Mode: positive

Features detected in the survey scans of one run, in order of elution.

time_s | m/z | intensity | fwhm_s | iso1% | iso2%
944 | 597.591 | 2.3e1 | 8 | - | -
944 | 702.637 | 2.3e1 | 8 | - | -
944 | 515.331 | 1.8e1 | 5 | - | -
944 | 492.423 | 1.6e1 | 6 | - | -
945 | 607.566 | 3.5e1 | 8 | - | -
945 | 532.444 | 2.9e1 | 7 | - | -
945 | 688.609 | 2.5e1 | 9 | - | -
945 | 656.563 | 2.4e1 | 5 | - | -
945 | 284.899 | 2.2e1 | 4 | - | -
945 | 600.381 | 6.5e1 | 4 | - | -
945 | 141.984 | 5.8e1 | 7 | - | -
945 | 650.600 | 4.8e1 | 4 | - | -
945 | 600.520 | 3.5e1 | 5 | - | -
945 | 583.553 | 2.5e1 | 3 | - | -
946 | 182.966 | 6.0e1 | 4 | - | -
946 | 662.597 | 4.7e1 | 5 | - | -
946 | 676.629 | 4.5e1 | 5 | - | -
946 | 638.609 | 4.3e1 | 5 | - | -
946 | 558.460 | 2.5e1 | 5 | - | -
946 | 590.522 | 8.3e1 | 24 | - | -
946 | 622.586 | 6.0e1 | 21 | - | -
946 | 582.557 | 5.9e1 | 7 | - | -
946 | 624.594 | 5.6e1 | 5 | - | -
946 | 352.183 | 4.4e1 | 5 | - | -
946 | 712.405 | 3.7e1 | 3 | - | -
946 | 551.509 | 3.6e1 | 5 | - | -
946 | 595.556 | 3.5e1 | 5 | - | -
946 | 533.483 | 3.4e1 | 4 | - | -
946 | 934.576 | 1.9e1 | 4 | - | -
946 | 468.414 | 1.9e1 | 5 | - | -
947 | 143.963 | 6.8e1 | 25 | - | -
947 | 144.985 | 6.0e1 | 20 | - | -
947 | 510.471 | 4.4e1 | 3 | - | -
947 | 406.312 | 4.2e1 | 14 | - | -
947 | 630.554 | 4.2e1 | 5 | - | -
947 | 971.543 | 3.0e1 | 7 | - | -
947 | 692.666 | 2.9e1 | 4 | - | -
947 | 527.496 | 2.0e1 | 4 | - | -
947 | 182.195 | 1.7e1 | 5 | - | -
947 | 354.179 | 7.6e1 | 5 | - | -
947 | 393.202 | 7.2e1 | 3 | - | -
947 | 652.628 | 4.8e1 | 7 | - | -
947 | 553.519 | 4.5e1 | 5 | - | -
947 | 674.606 | 4.2e1 | 12 | - | -
947 | 356.170 | 3.9e1 | 5 | - | -
947 | 609.565 | 3.9e1 | 5 | - | -
947 | 581.553 | 3.3e1 | 3 | - | -
947 | 573.357 | 1.9e1 | 3 | - | -
947 | 716.145 | 1.8e1 | 5 | - | -
947 | 1167.552 | 1.6e1 | 7 | - | -
948 | 594.551 | 7.1e1 | 5 | - | -
948 | 602.530 | 5.7e1 | 4 | - | -
948 | 565.513 | 4.5e1 | 5 | - | -
948 | 970.518 | 4.1e1 | 7 | - | -
948 | 508.466 | 3.8e1 | 3 | - | -
948 | 658.581 | 3.5e1 | 8 | - | -
948 | 507.244 | 3.3e1 | 7 | - | -
948 | 577.510 | 3.1e1 | 4 | - | -
948 | 611.590 | 2.3e1 | 3 | - | -
948 | 500.484 | 1.7e1 | 3 | - | -
948 | 567.312 | 1.5e1 | 4 | - | -
948 | 588.515 | 5.2e1 | 19 | - | -
948 | 100.016 | 3.1e1 | 14 | - | -
948 | 661.596 | 2.0e1 | 4 | - | -
948 | 554.395 | 1.9e1 | 4 | - | -
948 | 682.621 | 1.5e1 | 4 | - | -
949 | 580.542 | 7.8e1 | 4 | - | -
949 | 604.539 | 7.5e1 | 26 | - | -
949 | 562.495 | 7.2e1 | 19 | 49 | -
949 | 614.536 | 3.8e1 | 8 | - | -
949 | 524.369 | 2.3e1 | 5 | - | -
949 | 604.532 | 6.3e1 | 4 | - | -
949 | 616.547 | 4.5e1 | 5 | - | -
949 | 535.461 | 3.7e1 | 9 | - | -
949 | 525.497 | 3.1e1 | 5 | - | -
950 | 660.597 | 4.8e1 | 8 | - | -
950 | 593.550 | 3.9e1 | 5 | - | -
950 | 672.582 | 3.3e1 | 4 | - | -
950 | 142.996 | 2.2e1 | 4 | - | -
950 | 466.410 | 1.9e1 | 7 | - | -
950 | 284.905 | 1.6e1 | 4 | - | -
950 | 567.526 | 4.5e1 | 13 | - | -
950 | 553.512 | 4.1e1 | 4 | - | -
950 | 644.571 | 3.8e1 | 13 | - | -
950 | 666.636 | 2.9e1 | 3 | - | -
951 | 678.641 | 3.7e1 | 11 | - | -
951 | 536.482 | 6.5e1 | 33 | - | -
951 | 485.319 | 5.5e1 | 10 | - | -
951 | 182.969 | 5.3e1 | 7 | - | -
951 | 642.548 | 2.9e1 | 7 | - | -
951 | 145.955 | 2.6e1 | 7 | - | -
951 | 575.494 | 2.5e1 | 6 | - | -
951 | 659.572 | 2.3e1 | 4 | - | -
951 | 101.511 | 2.1e1 | 7 | - | -
952 | 617.383 | 7.1e1 | 6 | - | -
952 | 602.523 | 5.7e1 | 7 | - | -
952 | 591.528 | 5.0e1 | 3 | - | -
952 | 632.574 | 4.9e1 | 6 | - | -
952 | 522.473 | 4.7e1 | 16 | 52 | -
952 | 688.605 | 3.9e1 | 4 | - | -
952 | 660.610 | 3.9e1 | 6 | - | -
952 | 656.549 | 3.9e1 | 4 | - | -
952 | 610.572 | 6.0e1 | 5 | - | -
952 | 662.606 | 4.7e1 | 4 | - | -
952 | 644.564 | 4.2e1 | 6 | - | -
952 | 186.974 | 4.1e1 | 4 | - | -
952 | 546.468 | 3.8e1 | 5 | - | -
952 | 494.436 | 3.4e1 | 4 | 47 | -
952 | 609.570 | 3.4e1 | 6 | - | -
952 | 480.375 | 3.1e1 | 4 | - | -
952 | 549.488 | 3.1e1 | 12 | - | -
952 | 532.452 | 2.8e1 | 4 | - | -
952 | 555.539 | 2.7e1 | 5 | - | -
952 | 385.222 | 2.4e1 | 3 | - | -
952 | 498.461 | 2.2e1 | 4 | - | -
952 | 507.438 | 2.0e1 | 5 | - | -
952 | 165.995 | 1.9e1 | 6 | - | -
952 | 406.305 | 1.9e1 | 4 | - | -
952 | 140.963 | 1.9e1 | 4 | - | -
952 | 782.514 | 1.7e1 | 9 | - | -
953 | 599.375 | 7.4e1 | 4 | - | -
953 | 601.376 | 6.3e1 | 5 | - | -
953 | 648.598 | 6.0e1 | 8 | - | -
953 | 538.507 | 5.9e1 | 4 | - | -
953 | 600.521 | 4.0e1 | 5 | - | -
953 | 623.585 | 3.4e1 | 7 | - | -
953 | 616.369 | 3.4e1 | 6 | - | -
953 | 558.460 | 2.3e1 | 3 | - | -
953 | 738.442 | 6.2e1 | 4 | - | -
953 | 618.387 | 5.3e1 | 3 | - | -
953 | 630.559 | 5.2e1 | 5 | - | -
953 | 635.577 | 3.5e1 | 3 | - | -
953 | 612.424 | 3.3e1 | 4 | - | -
953 | 496.459 | 2.9e1 | 2 | - | -
953 | 378.189 | 2.4e1 | 3 | - | -
953 | 715.148 | 2.0e1 | 5 | - | -
954 | 565.511 | 4.9e1 | 5 | - | -
954 | 579.531 | 4.6e1 | 14 | - | -
954 | 553.522 | 4.0e1 | 7 | - | -
954 | 338.323 | 3.3e1 | 5 | - | -
954 | 631.537 | 2.7e1 | 5 | - | -
954 | 181.120 | 2.2e1 | 4 | - | -
954 | 608.570 | 7.2e1 | 12 | - | -
954 | 141.000 | 5.4e1 | 6 | - | -
954 | 650.602 | 5.2e1 | 4 | - | -
954 | 662.615 | 5.2e1 | 4 | 56 | -
954 | 542.521 | 2.6e1 | 4 | - | -
954 | 677.622 | 2.5e1 | 6 | - | -
954 | 601.231 | 2.5e1 | 8 | - | -
954 | 113.969 | 2.1e1 | 7 | - | -
954 | 714.601 | 2.0e1 | 4 | - | -
955 | 564.510 | 7.3e1 | 7 | - | -
955 | 634.578 | 6.8e1 | 15 | - | -
955 | 648.595 | 6.0e1 | 14 | - | -
955 | 616.530 | 4.8e1 | 5 | - | -
955 | 678.623 | 3.4e1 | 5 | - | -
955 | 686.605 | 2.8e1 | 9 | - | -
955 | 698.610 | 2.5e1 | 8 | - | -
955 | 544.427 | 2.2e1 | 3 | - | -
955 | 492.424 | 2.0e1 | 5 | - | -
955 | 634.586 | 7.1e1 | 16 | - | -
955 | 610.587 | 5.6e1 | 4 | - | -
955 | 773.462 | 5.4e1 | 9 | 63 | -
955 | 397.280 | 5.1e1 | 6 | - | -
955 | 586.502 | 3.7e1 | 9 | - | -
956 | 576.508 | 7.7e1 | 12 | - | -
956 | 560.486 | 4.8e1 | 20 | - | -
956 | 338.331 | 2.5e1 | 3 | - | -
956 | 645.593 | 2.3e1 | 3 | - | -
956 | 733.406 | 1.8e1 | 4 | - | -
956 | 592.537 | 8.3e1 | 8 | - | -
956 | 606.560 | 8.0e1 | 26 | 55 | -
956 | 523.329 | 6.1e1 | 4 | - | -
956 | 182.965 | 5.8e1 | 22 | - | -
956 | 574.498 | 5.4e1 | 20 | - | -
956 | 646.582 | 5.1e1 | 11 | - | -
956 | 808.487 | 2.5e1 | 5 | - | -
956 | 639.597 | 2.4e1 | 4 | - | -
956 | 273.164 | 1.9e1 | 4 | - | -
956 | 142.990 | 1.9e1 | 5 | - | -
956 | 682.578 | 1.7e1 | 5 | - | -
956 | 715.136 | 1.6e1 | 5 | - | -
956 | 716.127 | 1.5e1 | 6 | - | -
957 | 540.523 | 6.3e1 | 10 | - | -
957 | 582.560 | 6.1e1 | 7 | - | -
957 | 524.484 | 6.0e1 | 21 | - | -
957 | 630.549 | 5.5e1 | 5 | - | -
957 | 651.620 | 3.6e1 | 4 | - | -
957 | 617.545 | 3.2e1 | 6 | - | -
957 | 609.583 | 3.1e1 | 5 | - | -
957 | 589.519 | 2.9e1 | 4 | - | -
957 | 506.439 | 2.5e1 | 5 | - | -
957 | 615.515 | 2.4e1 | 10 | - | -
957 | 548.477 | 6.1e1 | 4 | - | -
957 | 624.598 | 4.9e1 | 6 | 48 | -
957 | 286.296 | 4.7e1 | 3 | - | -
957 | 508.455 | 3.5e1 | 12 | - | -
957 | 595.565 | 3.1e1 | 4 | - | -
957 | 570.547 | 2.4e1 | 5 | - | -
957 | 529.343 | 2.3e1 | 6 | - | -
